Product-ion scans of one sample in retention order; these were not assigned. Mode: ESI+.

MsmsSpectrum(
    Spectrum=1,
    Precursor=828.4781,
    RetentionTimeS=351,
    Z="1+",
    msms=[(828.479, 9999), (810.464, 688), (723.613, 594), (723.494, 525), (567.468, 505), (538.114, 422), (377.270, 457), (184.074, 363), (159.161, 365), (72.018, 331), (63.961, 327)]
)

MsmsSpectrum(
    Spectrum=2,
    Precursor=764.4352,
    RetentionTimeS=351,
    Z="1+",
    msms=[(764.437, 9999), (746.422, 1296), (728.408, 372), (453.802, 302), (273.264, 264), (184.074, 1817), (93.089, 247), (85.863, 253), (56.051, 232)]
)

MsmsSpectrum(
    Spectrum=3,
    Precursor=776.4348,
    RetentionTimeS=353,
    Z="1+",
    msms=[(776.434, 9999), (758.427, 1074), (742.430, 567), (740.422, 134), (676.358, 173), (295.979, 115), (275.122, 99), (184.074, 1589), (171.035, 109), (96.949, 86), (71.037, 191), (71.033, 1097), (71.029, 143)]
)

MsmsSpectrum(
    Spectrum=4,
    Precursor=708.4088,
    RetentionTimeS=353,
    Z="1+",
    msms=[(708.413, 9999), (690.404, 1481), (680.651, 177), (674.400, 307), (573.801, 141), (552.292, 145), (406.144, 157), (315.919, 183), (225.751, 144), (189.841, 138), (184.074, 1806), (79.059, 110), (71.012, 1833), (71.008, 318), (61.081, 114)]
)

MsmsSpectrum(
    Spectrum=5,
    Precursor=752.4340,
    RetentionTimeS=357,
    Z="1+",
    msms=[(752.439, 9999), (734.428, 855), (316.801, 594), (184.075, 2873), (122.061, 472)]
)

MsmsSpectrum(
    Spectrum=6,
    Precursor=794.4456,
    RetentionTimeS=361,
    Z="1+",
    msms=[(794.445, 9999), (776.431, 2136), (357.037, 505), (283.298, 490), (184.074, 2805)]
)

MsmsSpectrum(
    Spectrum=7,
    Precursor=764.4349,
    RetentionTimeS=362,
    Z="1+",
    msms=[(764.437, 9999), (746.423, 1247), (723.729, 406), (366.850, 257), (184.074, 1385)]
)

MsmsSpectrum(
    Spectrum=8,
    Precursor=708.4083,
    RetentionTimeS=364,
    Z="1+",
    msms=[(708.413, 9999), (690.405, 1976), (674.406, 666), (457.044, 177), (391.027, 170), (381.360, 177), (347.245, 179), (288.205, 148), (282.169, 166), (247.794, 158), (221.973, 159), (184.073, 2127), (165.866, 143), (135.094, 147), (118.993, 144), (89.113, 155), (89.107, 151), (88.092, 134)]
)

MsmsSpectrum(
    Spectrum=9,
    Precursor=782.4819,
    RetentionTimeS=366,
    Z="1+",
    msms=[(782.487, 9999), (723.769, 1125), (645.149, 548), (499.410, 565), (271.233, 602), (184.074, 1154), (173.154, 521), (155.167, 488)]
)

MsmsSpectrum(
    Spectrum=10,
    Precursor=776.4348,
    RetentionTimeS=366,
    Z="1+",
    msms=[(776.435, 9999), (758.423, 1033), (742.430, 426), (723.634, 184), (609.361, 96), (184.073, 1495), (78.928, 83)]
)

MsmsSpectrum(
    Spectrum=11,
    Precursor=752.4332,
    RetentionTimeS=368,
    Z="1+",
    msms=[(752.438, 9999), (734.420, 2435), (723.649, 919), (716.437, 763), (680.426, 648), (385.823, 583), (381.440, 573), (355.728, 590), (193.809, 643), (184.074, 2284), (91.037, 489)]
)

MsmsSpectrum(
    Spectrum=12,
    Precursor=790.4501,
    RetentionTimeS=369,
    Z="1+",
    msms=[(790.450, 9999), (772.434, 693), (624.042, 548), (457.326, 469), (450.059, 581), (445.962, 463), (184.073, 931), (160.195, 471), (116.893, 439), (97.866, 381), (71.070, 5600), (71.066, 1059)]
)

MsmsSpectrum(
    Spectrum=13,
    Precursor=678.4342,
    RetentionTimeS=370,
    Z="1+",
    msms=[(660.424, 9999), (432.966, 1112), (415.847, 1129), (322.906, 1380), (291.153, 1099), (268.911, 968), (266.948, 1133), (248.963, 1228), (187.039, 1224), (184.075, 2009), (149.049, 1002), (108.859, 1017)]
)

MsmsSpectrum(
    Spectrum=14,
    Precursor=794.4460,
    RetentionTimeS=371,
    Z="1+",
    msms=[(794.442, 9999), (776.433, 2295), (760.433, 1054), (546.649, 579), (265.323, 532), (184.074, 2541), (146.851, 532), (134.913, 536)]
)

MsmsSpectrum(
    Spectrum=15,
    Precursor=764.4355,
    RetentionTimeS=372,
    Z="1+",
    msms=[(764.436, 9999), (746.422, 1669), (730.437, 1010), (723.753, 387), (598.199, 299), (184.074, 1999), (173.944, 257), (169.001, 240), (131.971, 235), (95.045, 272)]
)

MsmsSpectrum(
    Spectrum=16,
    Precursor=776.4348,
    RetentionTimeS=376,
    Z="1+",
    msms=[(776.435, 9999), (758.426, 1318), (742.425, 169), (620.324, 462), (493.292, 93), (330.243, 89), (306.961, 88), (184.073, 1350), (125.019, 88), (72.012, 558), (67.059, 85)]
)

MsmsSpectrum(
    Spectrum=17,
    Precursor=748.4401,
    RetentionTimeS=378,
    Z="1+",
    msms=[(748.440, 9999), (730.435, 1155), (723.525, 170), (714.440, 191), (710.255, 178), (648.356, 290), (626.456, 143), (617.427, 170), (592.331, 228), (451.969, 180), (418.287, 171), (295.312, 141), (217.259, 130), (184.074, 1074), (132.872, 127), (121.036, 129), (93.902, 139), (61.054, 135)]
)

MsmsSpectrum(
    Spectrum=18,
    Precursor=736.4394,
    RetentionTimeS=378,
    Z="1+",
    msms=[(736.440, 9999), (723.491, 290), (718.431, 2763), (702.432, 376), (636.359, 272), (580.324, 187), (451.297, 235), (420.277, 201), (396.399, 185), (302.985, 195), (184.074, 2423), (152.934, 177), (80.035, 150)]
)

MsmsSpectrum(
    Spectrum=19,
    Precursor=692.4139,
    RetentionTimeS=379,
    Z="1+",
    msms=[(692.415, 9999), (674.404, 4736), (393.395, 229), (283.908, 230), (255.149, 271), (236.997, 204), (221.893, 190), (184.074, 1212), (167.190, 183)]
)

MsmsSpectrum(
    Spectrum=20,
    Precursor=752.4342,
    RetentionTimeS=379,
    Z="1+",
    msms=[(752.437, 9999), (734.416, 1776), (723.711, 616), (718.430, 572), (351.322, 540), (184.074, 2644), (182.970, 536), (173.847, 473), (115.924, 446)]
)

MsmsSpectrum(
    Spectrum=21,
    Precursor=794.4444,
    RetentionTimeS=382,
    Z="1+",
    msms=[(794.442, 9999), (791.395, 526), (776.432, 3479), (760.430, 944), (723.446, 1593), (526.726, 579), (184.074, 2798), (147.825, 426)]
)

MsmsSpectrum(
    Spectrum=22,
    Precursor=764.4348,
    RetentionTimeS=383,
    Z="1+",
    msms=[(764.435, 9999), (746.427, 2411), (730.418, 258), (723.638, 311), (628.229, 279), (437.845, 227), (184.074, 2773), (177.940, 215), (149.141, 218)]
)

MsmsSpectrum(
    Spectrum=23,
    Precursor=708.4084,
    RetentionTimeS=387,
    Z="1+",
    msms=[(708.412, 9999), (690.406, 2915), (674.407, 768), (583.958, 171), (447.780, 147), (352.832, 165), (275.719, 145), (194.209, 127), (192.129, 137), (189.014, 136), (184.074, 2160)]
)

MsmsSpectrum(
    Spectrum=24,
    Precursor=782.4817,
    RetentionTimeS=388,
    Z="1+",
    msms=[(782.485, 9999), (723.699, 653), (619.758, 480), (617.011, 482), (616.914, 467), (495.651, 441), (263.086, 370), (158.032, 369), (150.886, 337), (101.934, 350), (81.989, 287), (71.014, 4597), (71.010, 1117)]
)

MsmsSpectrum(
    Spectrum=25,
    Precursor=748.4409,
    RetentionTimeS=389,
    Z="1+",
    msms=[(748.439, 9999), (730.425, 1150), (723.499, 160), (648.352, 221), (608.314, 211), (592.323, 178), (394.296, 126), (332.045, 116), (195.775, 133), (184.074, 1022), (135.828, 118), (82.968, 111), (53.003, 88)]
)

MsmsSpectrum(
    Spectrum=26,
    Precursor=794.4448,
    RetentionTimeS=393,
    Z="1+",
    msms=[(794.441, 9999), (776.436, 4187), (764.597, 727), (760.436, 1070), (723.709, 917), (495.539, 590), (427.221, 654), (416.794, 702), (374.352, 560), (360.292, 606), (356.837, 612), (184.074, 3796), (149.890, 528)]
)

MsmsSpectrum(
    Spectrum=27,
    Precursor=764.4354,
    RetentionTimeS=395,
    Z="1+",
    msms=[(764.436, 9999), (746.433, 2141), (730.429, 367), (723.699, 401), (626.319, 292), (617.565, 278), (608.321, 288), (312.817, 253), (307.003, 245), (260.930, 228), (250.896, 310), (190.222, 232), (184.074, 2285), (132.854, 236)]
)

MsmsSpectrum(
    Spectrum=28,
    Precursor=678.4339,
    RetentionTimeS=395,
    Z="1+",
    msms=[(660.426, 9999), (400.032, 816), (265.710, 681), (235.128, 652), (184.074, 3126), (139.113, 683)]
)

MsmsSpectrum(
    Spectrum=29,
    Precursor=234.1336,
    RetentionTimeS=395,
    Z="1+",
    msms=[(217.107, 9999), (173.081, 1507), (173.067, 336), (107.995, 367)]
)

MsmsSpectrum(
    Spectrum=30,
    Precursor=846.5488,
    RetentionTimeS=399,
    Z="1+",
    msms=[(846.548, 9999), (828.533, 1243), (620.898, 705), (339.944, 677), (176.916, 535), (157.940, 609), (125.855, 607), (122.118, 615), (71.012, 8070), (71.008, 1194)]
)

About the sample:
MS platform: Q Exactive
Preparation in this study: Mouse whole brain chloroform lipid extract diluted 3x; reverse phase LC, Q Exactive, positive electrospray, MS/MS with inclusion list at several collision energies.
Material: lipid standard mix
Run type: standard
Data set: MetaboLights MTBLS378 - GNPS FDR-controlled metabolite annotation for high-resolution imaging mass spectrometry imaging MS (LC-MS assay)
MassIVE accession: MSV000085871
